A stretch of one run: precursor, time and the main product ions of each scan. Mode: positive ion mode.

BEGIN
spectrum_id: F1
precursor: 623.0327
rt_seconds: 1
215.146 [11.2]
268.998 [10.9]
291.940 [19.6]
308.817 [10.6]
331.951 [12.9]
351.963 [12.0]
353.958 [11.9]
393.976 [29.3]
411.349 [10.2]
413.977 [27.8]
415.968 [17.5]
455.991 [18.4]
475.994 [32.8]
477.989 [48.8]
520.003 [14.1]
540.006 [100.0]
540.094 [12.2]
541.011 [23.1]
558.019 [31.6]
559.018 [10.6]
601.955 [10.8]
623.034 [91.5]
END

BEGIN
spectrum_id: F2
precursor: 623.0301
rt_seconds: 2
245.935 [11.1]
270.912 [12.1]
289.944 [11.1]
289.977 [11.1]
290.922 [17.5]
292.920 [12.4]
309.967 [10.8]
331.003 [17.2]
331.956 [12.1]
333.990 [10.3]
354.942 [22.3]
393.969 [18.9]
413.973 [18.6]
415.970 [15.9]
455.989 [23.2]
475.989 [13.7]
477.990 [27.4]
540.005 [100.0]
541.006 [10.5]
558.013 [34.3]
559.020 [10.8]
623.031 [95.9]
END

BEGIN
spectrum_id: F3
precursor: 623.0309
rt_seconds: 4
129.101 [12.5]
190.973 [12.3]
202.921 [12.3]
208.969 [22.3]
331.956 [15.8]
332.944 [16.2]
333.952 [13.9]
350.021 [13.2]
353.955 [16.2]
354.941 [21.8]
393.968 [44.8]
413.982 [18.8]
415.977 [12.3]
475.997 [13.6]
477.990 [61.3]
478.987 [21.4]
540.006 [91.8]
541.009 [45.5]
558.015 [39.2]
603.016 [12.5]
620.197 [13.6]
623.038 [100.0]
END

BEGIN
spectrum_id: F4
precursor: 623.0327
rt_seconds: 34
101.947 [14.2]
148.967 [11.9]
231.981 [12.8]
263.100 [11.7]
265.938 [12.0]
351.951 [11.9]
373.976 [13.1]
393.934 [14.2]
393.971 [19.2]
394.033 [12.4]
394.973 [9.9]
395.966 [12.0]
415.973 [10.1]
436.858 [13.1]
455.993 [28.6]
456.976 [11.3]
475.996 [24.1]
477.992 [31.6]
540.007 [100.0]
541.019 [13.1]
558.017 [40.6]
623.031 [77.9]
END

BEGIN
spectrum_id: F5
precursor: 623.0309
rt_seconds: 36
154.076 [8.7]
248.981 [8.8]
254.921 [8.4]
287.944 [9.2]
288.926 [11.1]
289.916 [11.0]
289.944 [12.0]
328.956 [9.1]
333.953 [11.0]
351.961 [10.1]
370.166 [9.6]
375.952 [8.7]
393.975 [14.4]
415.965 [13.6]
456.980 [9.5]
475.997 [26.4]
477.984 [18.9]
520.008 [9.0]
540.006 [75.8]
541.004 [15.0]
558.017 [17.9]
623.031 [100.0]
END

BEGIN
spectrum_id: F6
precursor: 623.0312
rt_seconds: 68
125.988 [12.8]
168.003 [18.9]
227.999 [11.2]
254.927 [11.0]
290.930 [11.0]
292.920 [11.8]
351.957 [16.0]
393.969 [29.1]
402.252 [11.0]
415.974 [12.2]
455.993 [14.1]
456.990 [20.0]
457.986 [16.5]
477.987 [37.3]
494.006 [11.7]
519.991 [11.8]
540.005 [100.0]
540.075 [11.0]
541.014 [13.6]
542.005 [11.2]
558.013 [14.4]
623.034 [52.3]
END

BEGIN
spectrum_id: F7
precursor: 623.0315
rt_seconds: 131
149.004 [11.0]
156.015 [9.5]
185.945 [10.7]
245.728 [10.4]
247.936 [11.2]
312.011 [9.8]
348.290 [10.0]
353.961 [12.9]
393.966 [12.7]
395.969 [13.3]
411.978 [10.6]
413.967 [13.6]
438.821 [9.6]
455.989 [11.6]
457.973 [13.8]
475.986 [13.5]
476.998 [9.5]
477.991 [32.5]
540.005 [100.0]
558.025 [23.7]
619.574 [10.3]
623.036 [53.6]
END

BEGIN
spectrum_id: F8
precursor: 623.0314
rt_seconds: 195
182.113 [17.7]
215.053 [18.2]
224.986 [17.7]
292.926 [16.2]
329.991 [19.4]
330.154 [16.2]
331.953 [28.8]
351.972 [16.4]
352.938 [16.4]
371.974 [17.2]
373.969 [33.8]
393.967 [25.8]
395.893 [18.4]
415.969 [33.8]
457.985 [19.4]
475.982 [20.2]
477.991 [49.7]
478.979 [17.7]
540.005 [100.0]
541.001 [19.4]
558.011 [17.7]
623.030 [74.3]
END

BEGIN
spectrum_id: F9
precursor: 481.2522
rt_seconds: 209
84.043 [7.0]
86.096 [13.2]
87.103 [6.9]
97.060 [8.5]
120.079 [36.1]
121.085 [15.7]
126.063 [7.0]
139.039 [25.6]
149.009 [9.1]
160.048 [8.0]
172.065 [7.0]
185.163 [9.7]
201.127 [9.7]
203.117 [7.0]
209.093 [7.4]
234.112 [11.5]
248.149 [7.2]
252.121 [100.0]
253.121 [11.1]
294.081 [8.1]
320.026 [7.3]
340.844 [8.4]
END

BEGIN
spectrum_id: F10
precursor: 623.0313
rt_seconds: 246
138.021 [13.5]
141.128 [14.1]
268.093 [16.3]
285.137 [16.5]
291.931 [18.6]
333.960 [13.7]
353.956 [15.5]
391.975 [13.5]
393.971 [21.0]
395.965 [16.1]
414.963 [23.4]
415.977 [31.7]
455.979 [31.3]
457.977 [18.4]
475.993 [39.1]
477.987 [33.9]
478.970 [20.0]
539.019 [17.4]
540.008 [100.0]
541.010 [15.9]
558.021 [28.0]
623.032 [76.8]
END

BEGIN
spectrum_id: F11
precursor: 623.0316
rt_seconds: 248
188.006 [8.7]
212.910 [9.2]
228.897 [10.8]
289.934 [11.4]
342.218 [12.8]
350.133 [9.0]
373.961 [10.3]
393.972 [11.8]
396.745 [9.0]
396.951 [8.9]
413.917 [9.0]
413.984 [25.4]
415.966 [13.7]
418.024 [9.3]
455.979 [10.0]
477.985 [18.6]
495.995 [11.2]
540.006 [48.0]
541.013 [10.3]
558.019 [16.4]
602.128 [8.7]
623.029 [100.0]
END

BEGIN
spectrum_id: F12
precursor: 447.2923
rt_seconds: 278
84.081 [31.8]
86.098 [13.9]
96.042 [13.6]
151.076 [14.6]
178.051 [13.4]
179.124 [13.2]
186.048 [13.4]
187.023 [17.5]
209.936 [13.4]
219.931 [13.4]
229.008 [12.4]
241.141 [12.4]
244.946 [14.6]
258.117 [12.9]
275.087 [13.2]
301.114 [13.2]
307.704 [13.6]
317.899 [13.2]
345.351 [16.3]
351.235 [16.5]
365.983 [14.1]
447.291 [100.0]
END

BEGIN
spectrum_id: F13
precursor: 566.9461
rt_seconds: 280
137.024 [12.5]
155.065 [5.6]
166.997 [5.5]
184.077 [6.4]
212.762 [5.7]
258.299 [5.3]
271.989 [6.3]
273.994 [5.5]
284.188 [5.5]
291.153 [5.5]
293.970 [100.0]
294.974 [13.8]
295.966 [30.4]
296.973 [6.2]
311.001 [5.4]
331.941 [5.7]
339.174 [5.9]
346.005 [5.9]
385.127 [6.4]
465.962 [5.7]
492.972 [6.1]
494.970 [6.2]
END

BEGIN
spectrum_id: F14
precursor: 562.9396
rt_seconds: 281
137.024 [13.8]
229.014 [10.7]
251.820 [7.1]
271.988 [25.9]
273.105 [7.0]
273.986 [37.2]
274.036 [8.2]
293.866 [6.3]
293.967 [100.0]
294.915 [7.0]
294.972 [10.2]
295.964 [24.8]
307.185 [6.8]
311.978 [7.1]
330.212 [6.8]
345.998 [6.7]
347.008 [10.6]
363.965 [6.5]
445.946 [10.6]
483.969 [10.6]
485.953 [6.6]
555.377 [7.1]
END

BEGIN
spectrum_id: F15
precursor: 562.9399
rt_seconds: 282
76.931 [4.0]
137.022 [4.4]
164.925 [4.1]
180.102 [4.0]
185.057 [4.1]
211.237 [4.1]
271.987 [17.9]
273.983 [22.4]
275.980 [4.3]
293.969 [100.0]
294.971 [13.8]
295.967 [15.3]
309.930 [6.2]
313.967 [4.1]
365.967 [7.0]
404.219 [4.2]
463.961 [7.8]
465.959 [8.8]
481.974 [4.0]
482.974 [4.8]
483.972 [6.1]
508.902 [5.5]
END

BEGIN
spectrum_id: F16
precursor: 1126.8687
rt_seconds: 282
293.965 [10.7]
463.962 [9.0]
464.981 [7.9]
465.961 [11.0]
481.969 [11.6]
483.972 [16.2]
508.897 [15.2]
580.912 [19.3]
581.923 [8.2]
582.911 [15.0]
582.965 [9.0]
584.912 [12.0]
598.923 [71.7]
599.926 [33.9]
600.923 [100.0]
601.926 [16.1]
602.917 [68.1]
603.920 [23.5]
604.918 [11.0]
616.931 [9.3]
618.936 [12.2]
853.888 [10.3]
END

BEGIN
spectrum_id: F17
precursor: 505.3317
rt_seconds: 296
111.043 [14.1]
131.003 [14.6]
167.066 [11.0]
237.101 [18.7]
245.002 [10.7]
276.929 [15.4]
299.946 [15.1]
307.192 [12.4]
315.049 [20.7]
322.891 [15.7]
322.934 [11.3]
334.965 [14.1]
340.220 [17.4]
354.918 [12.7]
374.016 [11.8]
377.171 [12.4]
395.163 [11.3]
411.163 [11.0]
413.261 [12.4]
414.111 [14.3]
473.021 [15.4]
505.330 [100.0]
END

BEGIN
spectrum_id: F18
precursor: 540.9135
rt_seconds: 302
122.096 [12.8]
152.997 [29.4]
200.953 [11.0]
210.067 [31.8]
211.073 [11.8]
259.076 [13.0]
299.119 [17.9]
325.221 [12.7]
352.006 [12.0]
352.946 [99.9]
353.949 [13.5]
354.943 [92.2]
356.949 [14.0]
378.319 [11.3]
379.032 [100.0]
380.034 [28.4]
381.034 [83.9]
381.082 [19.4]
382.032 [15.9]
383.039 [18.2]
538.909 [20.4]
540.910 [45.3]
END

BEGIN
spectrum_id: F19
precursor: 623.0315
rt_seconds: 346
81.982 [14.4]
130.072 [16.7]
207.988 [15.6]
267.995 [14.4]
277.075 [14.6]
282.279 [51.2]
289.942 [19.5]
351.970 [14.6]
353.956 [20.5]
393.970 [20.7]
415.971 [27.4]
453.995 [18.1]
475.995 [26.5]
477.989 [31.2]
523.087 [18.4]
528.196 [19.3]
540.004 [86.7]
541.010 [20.9]
558.008 [33.0]
560.025 [14.6]
620.401 [22.3]
623.033 [100.0]
END

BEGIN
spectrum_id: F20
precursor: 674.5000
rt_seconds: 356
117.091 [14.8]
143.094 [13.4]
146.975 [11.5]
285.177 [13.9]
318.218 [10.6]
321.856 [11.5]
334.299 [12.3]
337.240 [10.8]
341.206 [89.8]
342.210 [23.8]
357.199 [20.5]
358.204 [16.7]
359.216 [100.0]
360.218 [23.8]
393.280 [11.9]
430.108 [12.8]
481.119 [12.1]
500.042 [11.7]
509.119 [11.0]
521.179 [17.2]
523.046 [10.8]
558.083 [12.3]
END

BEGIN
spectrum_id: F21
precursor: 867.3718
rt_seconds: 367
133.089 [5.9]
170.099 [5.0]
282.151 [3.7]
404.183 [4.2]
423.201 [3.6]
436.708 [4.7]
437.190 [10.5]
438.191 [4.5]
453.169 [100.0]
453.218 [9.1]
453.317 [4.3]
454.169 [39.1]
454.232 [4.3]
455.168 [31.9]
456.162 [5.5]
457.738 [3.6]
569.074 [3.7]
603.540 [4.5]
651.021 [5.1]
723.030 [3.8]
849.113 [3.8]
853.225 [3.9]
END

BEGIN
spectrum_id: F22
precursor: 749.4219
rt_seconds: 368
98.059 [7.4]
118.918 [7.3]
133.971 [9.7]
231.076 [8.0]
255.127 [11.6]
315.144 [7.0]
334.285 [7.0]
335.227 [7.4]
336.233 [8.2]
387.294 [7.8]
437.194 [100.0]
438.195 [14.9]
439.254 [6.8]
481.943 [7.0]
581.026 [6.8]
584.946 [8.6]
596.964 [7.3]
608.084 [7.3]
641.042 [7.3]
672.204 [7.7]
723.147 [7.7]
726.546 [7.2]
END

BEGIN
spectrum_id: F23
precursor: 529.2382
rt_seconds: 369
92.889 [11.4]
115.036 [10.3]
119.083 [10.9]
184.071 [11.6]
219.092 [11.8]
253.167 [11.6]
282.899 [10.9]
284.228 [9.9]
289.071 [9.7]
303.132 [11.4]
310.875 [9.1]
336.669 [12.4]
339.169 [12.4]
357.205 [13.2]
367.364 [11.6]
370.025 [12.8]
437.078 [10.1]
437.193 [100.0]
438.194 [77.9]
439.158 [13.0]
439.197 [14.3]
439.242 [9.3]
END

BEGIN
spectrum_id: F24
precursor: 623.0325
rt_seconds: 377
99.082 [18.5]
131.019 [18.2]
166.063 [20.1]
206.968 [18.2]
288.011 [20.5]
309.968 [22.1]
320.239 [19.8]
333.943 [30.9]
353.955 [27.3]
393.063 [24.4]
393.977 [23.4]
413.272 [21.4]
416.960 [19.2]
441.799 [21.4]
447.164 [22.4]
457.994 [20.8]
477.984 [93.5]
540.006 [100.0]
541.010 [38.6]
558.021 [36.0]
620.103 [20.5]
623.032 [98.1]
END

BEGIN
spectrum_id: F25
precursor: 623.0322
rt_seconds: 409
164.938 [12.4]
184.993 [12.6]
185.945 [28.3]
191.921 [14.1]
271.924 [12.0]
284.282 [13.7]
311.949 [16.5]
317.204 [12.4]
393.973 [14.3]
413.975 [33.5]
436.887 [13.0]
455.997 [18.3]
475.987 [20.2]
477.001 [12.2]
477.982 [14.6]
489.167 [13.9]
540.008 [69.1]
551.546 [12.6]
555.776 [12.4]
558.019 [41.7]
600.092 [12.4]
623.032 [100.0]
END

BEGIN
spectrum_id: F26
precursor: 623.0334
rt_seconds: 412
120.059 [17.6]
123.110 [14.8]
185.951 [17.1]
248.909 [15.0]
269.935 [21.4]
289.946 [19.7]
291.939 [18.6]
320.237 [16.4]
328.333 [15.0]
329.963 [24.2]
449.236 [16.9]
455.991 [16.2]
456.988 [17.1]
457.974 [23.5]
475.992 [20.0]
477.984 [28.9]
478.988 [15.5]
484.710 [15.7]
528.341 [18.3]
540.009 [57.7]
558.012 [19.5]
623.030 [100.0]
END

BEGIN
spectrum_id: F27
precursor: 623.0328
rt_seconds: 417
204.974 [21.4]
289.907 [20.2]
323.231 [18.7]
327.335 [34.2]
330.299 [18.5]
331.953 [17.3]
351.962 [22.9]
393.016 [24.7]
393.971 [31.9]
403.193 [20.8]
413.977 [28.9]
441.061 [19.6]
453.102 [22.9]
456.003 [25.9]
457.997 [20.2]
477.989 [39.0]
540.003 [89.9]
540.053 [17.6]
541.013 [21.7]
558.012 [34.8]
621.416 [26.5]
623.034 [100.0]
END

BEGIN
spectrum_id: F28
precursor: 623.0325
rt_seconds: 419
74.999 [15.3]
168.005 [16.0]
265.991 [15.3]
274.927 [17.0]
283.019 [15.5]
290.926 [17.2]
319.223 [24.5]
331.956 [17.7]
352.786 [15.8]
393.972 [33.7]
413.973 [17.2]
415.977 [22.8]
434.954 [19.9]
438.192 [17.7]
455.988 [20.4]
457.979 [19.9]
475.986 [16.0]
477.991 [58.7]
495.996 [18.7]
540.008 [38.3]
558.012 [44.2]
623.031 [100.0]
END

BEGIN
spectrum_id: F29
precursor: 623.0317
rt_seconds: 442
109.067 [27.9]
123.015 [34.0]
127.988 [30.7]
202.956 [29.3]
266.994 [27.4]
268.927 [27.0]
315.183 [27.0]
395.975 [34.0]
396.033 [31.6]
412.285 [26.5]
413.977 [35.4]
415.973 [37.7]
453.492 [34.0]
467.178 [32.6]
477.016 [28.8]
477.988 [77.7]
478.978 [28.4]
526.283 [28.4]
540.003 [100.0]
558.012 [100.0]
621.389 [26.5]
623.035 [81.4]
END

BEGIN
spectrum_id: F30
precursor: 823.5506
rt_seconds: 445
93.083 [7.5]
126.001 [13.9]
184.073 [13.7]
221.135 [7.5]
227.030 [6.9]
331.749 [9.9]
341.233 [9.0]
358.194 [9.6]
381.251 [7.5]
394.830 [8.4]
437.198 [7.2]
469.297 [7.2]
523.468 [7.5]
526.280 [11.4]
527.317 [100.0]
528.320 [39.6]
529.323 [9.6]
695.198 [7.2]
726.545 [8.1]
733.312 [7.0]
759.104 [8.5]
819.674 [8.7]
END

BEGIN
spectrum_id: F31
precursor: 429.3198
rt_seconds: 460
124.996 [9.9]
149.094 [11.4]
161.141 [15.1]
193.115 [10.1]
205.199 [10.1]
208.943 [9.5]
229.050 [10.6]
232.078 [11.2]
235.067 [9.3]
250.163 [10.1]
261.973 [9.5]
278.281 [8.8]
283.006 [8.6]
322.341 [8.9]
324.375 [10.8]
325.328 [11.0]
327.077 [8.4]
365.310 [10.6]
409.918 [9.5]
410.313 [11.5]
411.687 [17.3]
429.320 [100.0]
END

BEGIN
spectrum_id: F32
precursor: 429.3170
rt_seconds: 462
143.032 [12.6]
159.113 [14.1]
175.029 [10.1]
181.117 [12.8]
185.057 [14.5]
197.071 [15.6]
200.080 [13.4]
209.161 [14.3]
213.124 [12.6]
230.934 [14.5]
299.158 [9.9]
309.275 [13.4]
310.167 [13.9]
311.292 [11.9]
312.946 [13.9]
321.204 [12.6]
343.211 [15.0]
355.221 [10.8]
384.292 [10.4]
387.702 [17.6]
409.311 [11.9]
429.319 [100.0]
END

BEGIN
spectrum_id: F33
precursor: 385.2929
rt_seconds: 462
91.053 [10.6]
107.085 [14.3]
122.091 [11.0]
125.123 [11.9]
153.068 [13.3]
172.924 [13.9]
179.177 [9.1]
180.814 [11.2]
197.130 [13.7]
201.110 [8.9]
231.790 [12.7]
254.289 [11.0]
268.291 [10.2]
324.326 [30.3]
325.149 [9.8]
325.321 [15.2]
327.073 [12.9]
341.204 [10.2]
342.269 [10.4]
353.268 [9.1]
377.256 [8.5]
385.294 [100.0]
END

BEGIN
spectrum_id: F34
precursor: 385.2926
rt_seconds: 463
107.083 [13.1]
111.119 [12.2]
124.076 [8.1]
130.120 [5.7]
137.060 [8.5]
163.108 [6.5]
185.046 [8.3]
187.110 [11.3]
214.983 [6.5]
218.871 [13.1]
233.127 [7.4]
253.054 [7.4]
264.094 [7.6]
264.266 [9.2]
283.237 [6.6]
302.292 [8.1]
303.160 [7.8]
324.328 [45.4]
325.163 [9.4]
325.321 [7.4]
371.188 [9.6]
385.291 [100.0]
END

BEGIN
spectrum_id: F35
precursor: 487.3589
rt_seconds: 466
147.095 [6.9]
159.051 [11.4]
196.174 [6.9]
205.008 [4.9]
206.074 [8.1]
211.078 [9.5]
225.010 [5.9]
266.883 [11.6]
291.126 [10.1]
305.160 [5.7]
305.209 [10.9]
341.197 [9.5]
348.201 [7.6]
361.086 [5.9]
367.197 [8.8]
403.301 [13.3]
404.412 [11.3]
413.181 [8.8]
429.280 [11.4]
485.266 [6.8]
485.371 [7.8]
487.357 [100.0]
END

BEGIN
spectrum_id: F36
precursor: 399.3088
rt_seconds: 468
119.083 [9.3]
133.100 [12.1]
142.064 [13.5]
146.080 [13.5]
151.071 [9.1]
156.049 [10.6]
161.022 [12.8]
171.117 [9.9]
184.074 [13.5]
185.135 [11.0]
185.157 [15.5]
213.183 [13.2]
219.177 [11.3]
250.160 [13.0]
262.250 [10.4]
264.271 [10.8]
272.203 [11.3]
311.088 [9.7]
340.363 [11.0]
343.127 [9.7]
397.228 [11.7]
399.304 [100.0]
END

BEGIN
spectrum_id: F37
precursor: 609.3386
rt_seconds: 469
104.109 [7.6]
164.074 [7.0]
167.043 [8.0]
175.058 [7.7]
177.134 [6.5]
184.075 [8.4]
207.140 [9.1]
244.872 [6.3]
288.852 [8.1]
307.261 [9.4]
311.247 [6.5]
313.094 [7.4]
321.211 [7.4]
338.233 [8.5]
352.245 [7.3]
389.026 [8.0]
453.233 [8.4]
467.208 [6.8]
518.945 [7.0]
553.225 [9.6]
562.658 [6.5]
609.340 [100.0]
END

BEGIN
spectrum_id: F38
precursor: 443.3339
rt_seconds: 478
97.101 [7.7]
98.983 [8.7]
109.104 [6.0]
123.079 [7.8]
142.947 [7.3]
144.082 [7.1]
145.046 [5.2]
146.975 [8.1]
151.117 [9.4]
161.131 [5.7]
226.145 [7.3]
262.137 [7.0]
281.316 [7.1]
283.263 [8.5]
297.277 [6.3]
312.299 [7.0]
331.115 [5.6]
340.316 [6.2]
351.995 [9.4]
404.315 [5.5]
441.331 [8.7]
443.335 [100.0]
END

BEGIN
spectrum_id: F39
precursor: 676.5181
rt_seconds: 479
95.088 [14.3]
171.067 [15.6]
226.994 [14.3]
255.244 [22.1]
283.130 [14.0]
288.220 [15.6]
291.218 [15.4]
319.258 [17.2]
320.231 [21.0]
321.237 [100.0]
322.241 [39.4]
323.241 [13.7]
323.266 [17.5]
337.914 [13.7]
351.070 [14.0]
368.348 [14.6]
377.265 [38.8]
381.266 [23.2]
500.437 [17.5]
504.358 [14.0]
541.361 [16.4]
594.416 [14.6]
END

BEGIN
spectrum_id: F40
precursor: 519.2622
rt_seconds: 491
118.083 [12.6]
123.115 [5.8]
138.053 [6.9]
211.141 [5.7]
218.087 [5.0]
218.119 [5.1]
249.174 [8.5]
277.082 [5.4]
307.108 [5.5]
323.184 [6.1]
324.322 [7.4]
347.164 [6.5]
363.174 [6.5]
364.173 [5.1]
390.235 [5.8]
419.228 [6.0]
421.257 [5.6]
424.310 [7.4]
427.268 [5.6]
462.296 [6.5]
517.347 [5.4]
519.260 [100.0]
END

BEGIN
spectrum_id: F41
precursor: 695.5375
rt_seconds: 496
123.117 [9.9]
183.099 [10.8]
243.120 [11.5]
303.257 [9.5]
304.276 [9.7]
353.268 [46.1]
354.678 [11.1]
363.205 [9.9]
364.084 [12.2]
365.266 [100.0]
366.270 [26.9]
367.253 [11.3]
403.313 [9.9]
441.290 [9.4]
453.289 [11.0]
454.279 [9.4]
462.310 [11.0]
551.506 [25.1]
552.416 [10.1]
552.502 [37.8]
635.374 [9.4]
693.422 [10.8]
END

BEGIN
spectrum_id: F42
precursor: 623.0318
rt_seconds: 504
90.038 [23.2]
104.102 [22.2]
117.037 [21.5]
123.119 [23.5]
208.969 [20.8]
233.045 [22.8]
293.200 [21.8]
293.236 [23.2]
298.231 [23.9]
328.225 [27.0]
329.245 [22.5]
413.983 [32.5]
414.011 [33.6]
415.974 [26.0]
455.983 [31.8]
456.056 [22.8]
475.999 [29.1]
477.987 [45.7]
540.002 [75.4]
558.015 [40.1]
620.435 [21.5]
623.032 [100.0]
END

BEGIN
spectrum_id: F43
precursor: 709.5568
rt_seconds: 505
184.075 [11.4]
186.083 [3.4]
266.273 [3.4]
279.821 [3.2]
294.255 [3.7]
322.266 [5.7]
332.227 [3.2]
348.212 [3.4]
349.274 [3.6]
353.267 [86.6]
354.270 [36.7]
355.277 [9.1]
377.274 [4.3]
378.294 [9.6]
378.332 [3.5]
379.234 [3.4]
379.282 [100.0]
380.285 [35.2]
380.341 [3.9]
381.290 [6.3]
382.296 [5.3]
382.346 [3.3]
END

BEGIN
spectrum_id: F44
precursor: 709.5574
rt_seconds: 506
353.266 [100.0]
354.270 [18.5]
355.269 [3.6]
379.282 [91.8]
380.285 [22.3]
381.290 [4.6]
END

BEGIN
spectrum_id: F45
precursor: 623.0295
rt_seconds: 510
167.054 [24.3]
184.076 [39.5]
198.083 [29.6]
210.919 [25.9]
211.127 [26.7]
233.009 [28.4]
255.000 [30.0]
264.268 [28.4]
282.281 [41.2]
293.201 [25.5]
308.940 [24.7]
310.227 [28.8]
311.941 [25.9]
314.954 [31.7]
455.996 [27.6]
527.391 [30.5]
540.008 [85.6]
540.187 [27.6]
541.016 [29.6]
558.013 [100.0]
602.050 [25.1]
623.027 [89.3]
END

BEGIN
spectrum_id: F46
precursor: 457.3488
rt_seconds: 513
121.098 [8.5]
133.098 [8.6]
135.114 [7.7]
147.119 [10.4]
155.018 [7.2]
163.074 [7.5]
170.107 [10.4]
193.170 [10.8]
208.791 [8.8]
242.172 [9.3]
312.685 [8.5]
314.347 [7.3]
319.137 [8.6]
325.238 [7.5]
333.249 [8.5]
334.186 [7.8]
405.267 [8.8]
412.324 [7.5]
438.339 [9.1]
454.304 [8.0]
455.397 [8.6]
457.349 [100.0]
END

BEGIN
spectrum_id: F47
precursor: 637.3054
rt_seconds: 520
117.094 [13.2]
147.123 [13.8]
184.070 [20.6]
186.121 [17.1]
211.196 [16.0]
215.146 [14.0]
216.926 [13.2]
239.060 [17.5]
254.831 [12.5]
264.263 [21.7]
265.275 [11.8]
282.274 [12.5]
337.020 [32.4]
338.214 [12.9]
389.242 [14.3]
393.086 [14.5]
393.129 [12.3]
479.341 [12.3]
581.241 [100.0]
582.247 [44.7]
634.371 [11.8]
637.298 [47.4]
END

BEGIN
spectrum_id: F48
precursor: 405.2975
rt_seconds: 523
81.064 [59.3]
95.082 [48.3]
105.070 [46.6]
121.064 [100.0]
138.025 [64.4]
159.119 [44.1]
169.077 [49.1]
171.135 [50.0]
182.085 [61.0]
184.074 [42.4]
195.084 [56.8]
201.146 [52.5]
203.182 [45.8]
223.156 [62.7]
249.020 [65.2]
264.262 [88.1]
292.315 [58.5]
310.108 [44.1]
335.132 [39.8]
385.355 [87.3]
388.340 [45.8]
405.294 [55.9]
END

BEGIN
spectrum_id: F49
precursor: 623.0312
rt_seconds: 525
151.069 [28.5]
166.915 [27.0]
184.071 [52.2]
242.294 [31.9]
248.995 [29.0]
249.268 [27.5]
264.267 [89.3]
265.270 [43.5]
266.283 [33.3]
287.155 [29.0]
308.944 [27.5]
330.950 [30.9]
333.141 [29.9]
334.173 [29.5]
337.267 [44.9]
393.973 [45.9]
457.989 [46.4]
477.992 [55.1]
504.332 [55.5]
540.003 [100.0]
541.000 [34.8]
623.035 [86.5]
END

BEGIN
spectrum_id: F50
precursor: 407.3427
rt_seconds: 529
86.109 [6.8]
95.086 [6.8]
120.080 [5.9]
121.081 [11.0]
125.001 [5.2]
137.055 [8.5]
150.144 [6.4]
181.053 [6.1]
182.083 [20.5]
184.072 [18.1]
185.076 [13.5]
211.017 [5.7]
246.230 [7.6]
249.007 [5.9]
253.111 [7.6]
264.270 [16.1]
265.261 [6.3]
293.131 [6.2]
367.163 [6.6]
405.292 [5.4]
405.336 [10.7]
407.343 [100.0]
END

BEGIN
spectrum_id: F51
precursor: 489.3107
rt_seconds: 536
115.106 [9.7]
120.081 [12.9]
149.127 [10.1]
177.859 [10.9]
187.110 [9.4]
189.037 [9.7]
194.061 [11.0]
202.050 [14.2]
203.085 [11.6]
233.032 [10.3]
234.074 [11.8]
277.144 [9.4]
278.135 [10.3]
301.211 [12.4]
303.080 [12.4]
429.278 [24.5]
429.324 [10.3]
452.382 [12.9]
461.283 [9.4]
472.304 [9.4]
487.281 [16.7]
489.312 [100.0]
END

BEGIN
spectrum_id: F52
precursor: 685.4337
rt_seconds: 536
110.042 [10.6]
117.035 [8.8]
168.204 [11.1]
183.217 [8.2]
184.072 [15.0]
233.172 [8.5]
277.174 [8.2]
279.230 [10.0]
281.250 [11.5]
301.242 [8.2]
321.154 [9.0]
346.323 [8.3]
348.141 [8.6]
357.066 [9.2]
365.302 [8.8]
529.439 [9.2]
549.492 [15.8]
554.445 [8.3]
588.933 [9.4]
591.347 [8.5]
621.588 [9.2]
685.432 [100.0]
END

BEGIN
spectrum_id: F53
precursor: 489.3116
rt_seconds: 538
98.985 [11.3]
120.079 [14.3]
120.965 [11.5]
134.095 [12.0]
135.117 [15.4]
158.047 [11.5]
172.869 [10.7]
177.166 [12.8]
184.074 [10.4]
302.686 [12.0]
311.285 [12.6]
354.674 [13.5]
359.147 [13.7]
374.227 [14.8]
388.171 [11.3]
390.270 [12.6]
414.406 [10.7]
429.279 [22.8]
453.296 [13.9]
487.268 [13.9]
487.378 [19.6]
489.313 [100.0]
END

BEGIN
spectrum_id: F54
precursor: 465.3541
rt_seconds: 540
105.066 [12.6]
116.081 [14.4]
124.096 [13.2]
132.072 [13.9]
145.099 [12.6]
149.094 [20.1]
163.097 [17.3]
163.143 [11.6]
165.892 [14.8]
190.124 [29.2]
195.084 [11.4]
233.139 [12.1]
237.190 [13.5]
250.148 [11.4]
278.148 [15.3]
295.316 [15.5]
306.210 [11.4]
306.286 [13.9]
462.339 [12.8]
463.263 [12.3]
463.352 [11.9]
465.353 [100.0]
END

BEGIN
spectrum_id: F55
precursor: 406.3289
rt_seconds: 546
93.973 [66.0]
95.044 [56.3]
103.050 [62.2]
110.103 [43.7]
111.041 [58.3]
129.099 [59.2]
183.094 [70.8]
184.074 [63.1]
195.090 [100.0]
196.110 [40.8]
210.108 [40.8]
264.269 [45.6]
284.788 [44.7]
295.159 [67.0]
300.838 [53.4]
320.292 [59.2]
358.243 [54.3]
360.318 [64.1]
360.361 [45.6]
369.314 [47.6]
404.359 [43.7]
404.391 [50.5]
END

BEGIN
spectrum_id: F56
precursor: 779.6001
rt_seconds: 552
81.066 [6.4]
146.985 [14.0]
156.101 [6.2]
184.073 [71.7]
185.075 [7.1]
284.684 [6.2]
323.216 [6.1]
352.174 [7.7]
354.158 [6.9]
381.296 [15.4]
381.372 [6.7]
415.382 [6.5]
421.293 [100.0]
422.296 [38.1]
423.297 [7.0]
497.312 [6.4]
599.500 [9.5]
635.533 [8.4]
655.284 [6.8]
721.493 [8.8]
722.495 [6.1]
776.563 [6.2]
END

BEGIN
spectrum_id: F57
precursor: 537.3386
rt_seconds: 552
137.058 [13.4]
139.079 [14.5]
149.060 [13.5]
153.076 [13.9]
184.072 [14.1]
193.044 [12.8]
213.075 [23.9]
236.126 [23.9]
254.136 [32.3]
255.148 [13.7]
264.268 [100.0]
265.276 [19.7]
282.278 [51.1]
296.144 [14.7]
377.191 [12.8]
423.191 [18.1]
425.210 [12.6]
477.323 [16.6]
520.517 [13.0]
523.460 [13.0]
535.327 [29.8]
537.332 [21.6]
END

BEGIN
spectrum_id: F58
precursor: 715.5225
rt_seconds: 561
87.046 [4.6]
115.073 [7.8]
117.088 [8.7]
117.109 [4.5]
141.834 [4.6]
164.007 [8.7]
175.135 [13.6]
184.073 [66.5]
233.175 [9.1]
263.233 [4.7]
282.276 [5.6]
313.273 [6.5]
349.259 [4.9]
455.296 [5.0]
465.337 [6.9]
573.481 [5.7]
574.481 [5.1]
575.505 [95.5]
576.504 [34.0]
576.867 [5.6]
577.517 [100.0]
578.524 [25.6]
END

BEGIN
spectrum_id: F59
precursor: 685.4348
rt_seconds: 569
117.091 [12.6]
155.097 [13.3]
167.143 [10.7]
175.136 [10.0]
180.149 [10.9]
184.073 [16.2]
237.221 [9.3]
270.160 [9.6]
300.342 [12.6]
301.138 [10.1]
315.197 [17.4]
339.291 [10.0]
355.071 [9.6]
388.207 [9.6]
407.250 [10.5]
496.286 [13.9]
549.476 [10.5]
643.425 [13.2]
656.444 [9.8]
657.998 [16.4]
683.427 [10.1]
685.432 [100.0]
END

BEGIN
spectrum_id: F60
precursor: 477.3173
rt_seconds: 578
56.030 [15.0]
89.063 [17.4]
147.122 [14.3]
149.059 [15.7]
153.057 [39.6]
171.072 [12.3]
182.084 [12.1]
195.064 [14.5]
206.171 [13.4]
237.190 [15.9]
243.201 [12.8]
251.050 [12.1]
268.200 [17.0]
294.180 [13.6]
311.294 [26.9]
312.298 [15.0]
351.201 [13.2]
365.192 [58.6]
366.199 [13.9]
439.315 [30.6]
440.317 [16.1]
477.315 [100.0]
END

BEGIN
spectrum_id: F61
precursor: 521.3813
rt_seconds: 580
95.087 [13.5]
97.062 [7.8]
151.144 [8.0]
159.118 [8.0]
174.126 [8.7]
216.115 [8.0]
234.175 [9.5]
237.095 [8.1]
252.271 [8.0]
264.277 [9.8]
264.916 [8.0]
285.264 [10.3]
293.168 [9.2]
311.298 [18.7]
313.263 [9.2]
363.193 [8.1]
407.235 [8.0]
410.244 [8.1]
503.452 [8.3]
518.378 [8.9]
519.438 [11.6]
521.379 [100.0]
END

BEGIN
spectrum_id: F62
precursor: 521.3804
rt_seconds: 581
124.118 [8.5]
137.962 [8.4]
149.026 [10.7]
149.096 [8.7]
186.162 [8.9]
210.106 [10.3]
224.060 [10.0]
227.138 [8.4]
263.110 [8.7]
279.190 [10.5]
311.290 [9.7]
325.953 [8.9]
367.335 [13.4]
378.307 [8.7]
378.415 [10.7]
382.347 [10.7]
396.306 [9.0]
413.153 [8.9]
449.361 [9.5]
481.263 [9.2]
502.499 [11.1]
521.380 [100.0]
END

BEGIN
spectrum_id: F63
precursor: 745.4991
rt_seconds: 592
87.041 [20.9]
97.100 [23.8]
107.089 [16.6]
124.120 [17.6]
184.073 [100.0]
185.076 [17.3]
186.121 [16.1]
195.000 [27.2]
300.152 [16.1]
306.284 [17.1]
379.224 [27.4]
551.367 [18.0]
574.482 [17.8]
602.517 [21.4]
603.532 [71.4]
604.542 [16.6]
605.549 [53.4]
685.483 [57.9]
686.472 [25.7]
741.550 [20.9]
743.481 [20.4]
745.495 [98.3]
END

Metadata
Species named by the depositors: Homo sapiens
MS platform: maXis
Preparation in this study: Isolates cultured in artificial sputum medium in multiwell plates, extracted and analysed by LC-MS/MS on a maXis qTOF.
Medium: artificial sputum medium
Material: culture
Study: CF Strains ASM Media
Keywords: Cystic Fibrosis, isolates, pathogen
